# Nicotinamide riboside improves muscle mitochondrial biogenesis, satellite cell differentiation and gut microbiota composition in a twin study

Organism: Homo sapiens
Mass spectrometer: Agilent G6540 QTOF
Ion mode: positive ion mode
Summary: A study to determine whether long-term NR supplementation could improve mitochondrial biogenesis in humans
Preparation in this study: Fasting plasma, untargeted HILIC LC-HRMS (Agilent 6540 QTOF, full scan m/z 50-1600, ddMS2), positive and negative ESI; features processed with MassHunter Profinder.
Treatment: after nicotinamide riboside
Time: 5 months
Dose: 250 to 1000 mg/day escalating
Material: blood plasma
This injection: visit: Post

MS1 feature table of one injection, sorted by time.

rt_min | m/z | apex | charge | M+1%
11.31 | 300.203 | 1.2e3 | - | -
11.31 | 256.175 | 8.7e2 | - | -
11.31 | 533.346 | 6.4e2 | - | -
11.31 | 608.387 | 5.5e2 | - | -
11.31 | 312.360 | 5.1e2 | - | -
11.31 | 406.205 | 4.3e2 | - | -
11.32 | 316.322 | 8.8e2 | - | -
11.32 | 283.174 | 6.9e2 | - | -
11.32 | 520.334 | 6.6e2 | - | -
11.32 | 145.076 | 5.5e2 | - | -
11.32 | 138.102 | 5.2e2 | - | -
11.32 | 153.138 | 5.2e2 | - | -
11.32 | 256.229 | 4.9e2 | - | -
11.32 | 602.368 | 4.3e2 | - | -
11.32 | 185.164 | 4.2e2 | - | -
11.33 | 388.255 | 1.1e3 | - | -
11.33 | 372.274 | 7.8e2 | - | -
11.33 | 266.222 | 6.5e2 | - | -
11.33 | 454.374 | 6.1e2 | - | -
11.33 | 297.240 | 6.0e2 | - | -
11.33 | 401.261 | 5.3e2 | - | -
11.33 | 440.382 | 5.2e2 | - | -
11.33 | 200.200 | 4.9e2 | - | -
11.33 | 110.059 | 4.9e2 | - | -
11.33 | 209.134 | 4.8e2 | - | -
11.33 | 426.367 | 4.3e2 | - | -
11.33 | 555.356 | 4.1e2 | - | -
11.33 | 309.224 | 4.1e2 | - | -
11.33 | 157.135 | 4.0e2 | - | -
11.34 | 239.083 | 9.4e2 | - | -
11.34 | 430.388 | 5.9e2 | - | -
11.34 | 313.330 | 4.8e2 | - | -
11.35 | 172.097 | 5.2e2 | - | -
11.36 | 319.285 | 5.1e2 | - | -
11.37 | 410.347 | 6.4e2 | - | -
11.37 | 352.318 | 6.3e2 | - | -
11.37 | 470.390 | 4.9e2 | - | -
11.37 | 422.349 | 4.9e2 | - | -
11.37 | 533.334 | 4.6e2 | - | -
11.37 | 157.133 | 4.5e2 | - | -
11.37 | 345.227 | 4.1e2 | - | -
11.38 | 309.295 | 7.3e2 | - | -
11.38 | 585.477 | 6.6e2 | - | -
11.38 | 89.060 | 6.6e2 | - | -
11.38 | 344.231 | 6.4e2 | - | -
11.38 | 208.170 | 4.9e2 | - | -
11.38 | 199.178 | 4.4e2 | - | -
11.38 | 212.122 | 4.1e2 | - | -
11.39 | 371.327 | 5.9e2 | - | -
11.39 | 453.347 | 5.6e2 | - | -
11.39 | 213.100 | 4.2e2 | - | -
11.40 | 213.145 | 1.0e3 | - | -
11.40 | 262.253 | 9.4e2 | - | -
11.40 | 429.339 | 7.9e2 | - | -
11.40 | 125.071 | 5.8e2 | - | -
11.40 | 169.086 | 5.0e2 | - | -
11.41 | 283.174 | 6.5e2 | - | -
11.41 | 270.314 | 4.8e2 | - | -
11.41 | 182.961 | 4.1e2 | - | -
11.43 | 223.988 | 8.2e2 | - | -
11.43 | 62.929 | 5.5e2 | - | -
11.45 | 144.137 | 6.2e2 | - | -
11.45 | 511.331 | 6.1e2 | - | -
11.45 | 445.285 | 6.0e2 | - | -
11.45 | 290.285 | 5.9e2 | - | -
11.46 | 378.325 | 8.3e2 | - | -
11.46 | 126.110 | 4.6e2 | - | -
11.46 | 399.360 | 4.5e2 | - | -
11.46 | 172.097 | 4.4e2 | - | -
11.46 | 402.358 | 4.1e2 | - | -
11.47 | 392.287 | 5.2e2 | - | -
11.47 | 364.309 | 5.2e2 | - | -
11.47 | 406.204 | 4.3e2 | - | -
11.48 | 283.179 | 5.7e2 | - | -
11.48 | 732.546 | 5.2e2 | - | -
11.48 | 312.161 | 5.1e2 | - | -
11.48 | 429.345 | 4.0e2 | - | -
11.48 | 309.225 | 4.0e2 | - | -
11.49 | 344.227 | 7.0e2 | - | -
11.49 | 520.335 | 5.5e2 | - | -
11.49 | 508.546 | 4.2e2 | - | -
11.49 | 453.343 | 4.0e2 | - | -
11.50 | 195.185 | 6.4e2 | - | -
11.50 | 133.076 | 5.4e2 | - | -
11.50 | 267.175 | 4.6e2 | - | -
11.50 | 288.253 | 4.2e2 | - | -
11.50 | 356.080 | 4.2e2 | - | -
11.50 | 629.504 | 4.0e2 | - | -
11.50 | 383.399 | 3.9e2 | - | -
11.51 | 277.199 | 8.7e2 | - | -
11.51 | 251.153 | 7.1e2 | - | -
11.51 | 199.181 | 5.4e2 | - | -
11.52 | 359.096 | 4.7e2 | - | -
11.53 | 226.122 | 8.2e2 | - | -
11.53 | 107.069 | 5.9e2 | - | -
11.53 | 142.122 | 5.8e2 | - | -
11.53 | 318.026 | 5.6e2 | - | -
11.53 | 394.317 | 4.9e2 | - | -
11.53 | 216.160 | 4.7e2 | - | -
11.54 | 193.143 | 1.2e3 | - | -
11.54 | 410.348 | 6.7e2 | - | -
11.54 | 371.325 | 6.7e2 | - | -
11.55 | 334.308 | 8.3e2 | - | -
11.55 | 279.159 | 7.2e2 | - | -
11.56 | 174.955 | 9.0e2 | - | -
11.56 | 347.317 | 6.8e2 | - | -
11.56 | 242.221 | 6.0e2 | - | -
11.57 | 394.164 | 7.3e2 | - | -
11.57 | 200.165 | 6.5e2 | - | -
11.57 | 462.320 | 5.6e2 | - | -
11.58 | 385.350 | 1.0e3 | - | -
11.58 | 547.399 | 5.8e2 | - | -
11.58 | 290.286 | 5.5e2 | - | -
11.58 | 183.103 | 5.4e2 | - | -
11.58 | 369.347 | 5.2e2 | - | -
11.58 | 484.403 | 5.1e2 | - | -
11.58 | 240.230 | 4.8e2 | - | -
11.58 | 349.296 | 4.2e2 | - | -
11.58 | 230.178 | 4.2e2 | - | -
11.58 | 121.087 | 4.1e2 | - | -
11.58 | 711.208 | 4.0e2 | - | -
11.59 | 453.348 | 5.6e2 | - | -
11.59 | 313.330 | 5.4e2 | - | -
11.59 | 150.076 | 4.8e2 | - | -
11.59 | 184.933 | 4.3e2 | - | -
11.60 | 178.159 | 9.7e2 | - | -
11.60 | 429.340 | 6.1e2 | - | -
11.60 | 224.128 | 6.0e2 | - | -
11.60 | 178.124 | 5.5e2 | - | -
11.60 | 208.169 | 5.5e2 | - | -
11.60 | 169.087 | 5.3e2 | - | -
11.61 | 157.171 | 7.6e2 | - | -
11.61 | 300.198 | 5.5e2 | - | -
11.61 | 440.381 | 5.4e2 | - | -
11.62 | 343.296 | 1.4e3 | - | -
11.62 | 396.355 | 6.4e2 | - | -
11.62 | 251.156 | 5.2e2 | - | -
11.62 | 432.284 | 4.1e2 | - | -
11.63 | 182.962 | 5.7e2 | - | -
11.63 | 243.210 | 5.5e2 | - | -
11.63 | 645.497 | 4.9e2 | - | -
11.63 | 352.313 | 4.8e2 | - | -
11.63 | 297.245 | 4.7e2 | - | -
11.64 | 237.233 | 8.4e2 | - | -
11.64 | 83.060 | 5.3e2 | - | -
11.64 | 288.252 | 4.2e2 | - | -
11.65 | 199.129 | 1.2e3 | - | -
11.65 | 230.175 | 6.4e2 | - | -
11.65 | 383.399 | 4.8e2 | - | -
11.65 | 708.509 | 4.4e2 | - | -
11.65 | 453.340 | 4.3e2 | - | -
11.66 | 226.180 | 1.7e3 | - | -
11.66 | 280.240 | 5.5e2 | - | -
11.67 | 216.195 | 7.1e2 | - | -
11.67 | 354.336 | 6.7e2 | - | -
11.67 | 283.281 | 6.2e2 | - | -
11.68 | 322.284 | 1.1e3 | - | -
11.68 | 243.135 | 6.6e2 | - | -
11.68 | 366.319 | 4.9e2 | - | -
11.68 | 171.100 | 4.8e2 | - | -
11.69 | 124.039 | 5.1e2 | - | -
11.69 | 206.137 | 4.4e2 | - | -
11.70 | 924.015 | 5.4e2 | - | -
11.70 | 224.131 | 4.9e2 | - | -
11.70 | 240.196 | 4.8e2 | - | -
11.71 | 454.372 | 8.1e2 | - | -
11.71 | 183.101 | 7.2e2 | - | -
11.71 | 422.351 | 6.6e2 | - | -
11.71 | 295.223 | 4.3e2 | - | -
11.71 | 226.122 | 4.1e2 | - | -
11.72 | 716.548 | 5.3e2 | - | -
11.73 | 195.185 | 7.6e2 | - | -
11.73 | 245.194 | 5.8e2 | - | -
11.73 | 498.397 | 5.3e2 | - | -
11.73 | 165.113 | 4.9e2 | - | -
11.74 | 351.329 | 8.8e2 | - | -
11.74 | 454.382 | 4.3e2 | - | -
11.75 | 255.203 | 5.7e2 | - | -
11.75 | 311.186 | 4.3e2 | - | -
11.76 | 125.070 | 6.7e2 | - | -
11.76 | 453.347 | 4.7e2 | - | -
11.76 | 184.932 | 4.7e2 | - | -
11.76 | 356.078 | 4.5e2 | - | -
11.76 | 323.287 | 4.1e2 | - | -
11.77 | 239.082 | 9.1e2 | - | -
11.77 | 283.174 | 6.6e2 | - | -
11.77 | 528.425 | 5.8e2 | - | -
11.78 | 124.039 | 4.6e2 | - | -
11.78 | 508.543 | 4.4e2 | - | -
11.79 | 181.170 | 8.5e2 | - | -
11.79 | 201.102 | 8.5e2 | - | -
11.79 | 167.154 | 6.9e2 | - | -
11.79 | 167.117 | 5.6e2 | - | -
11.79 | 356.315 | 5.3e2 | - | -
11.79 | 629.501 | 4.8e2 | - | -
11.79 | 452.359 | 4.6e2 | - | -
11.80 | 392.288 | 5.0e2 | - | -
11.80 | 240.198 | 4.5e2 | - | -
11.80 | 367.373 | 4.0e2 | - | -
11.81 | 213.146 | 8.4e2 | - | -
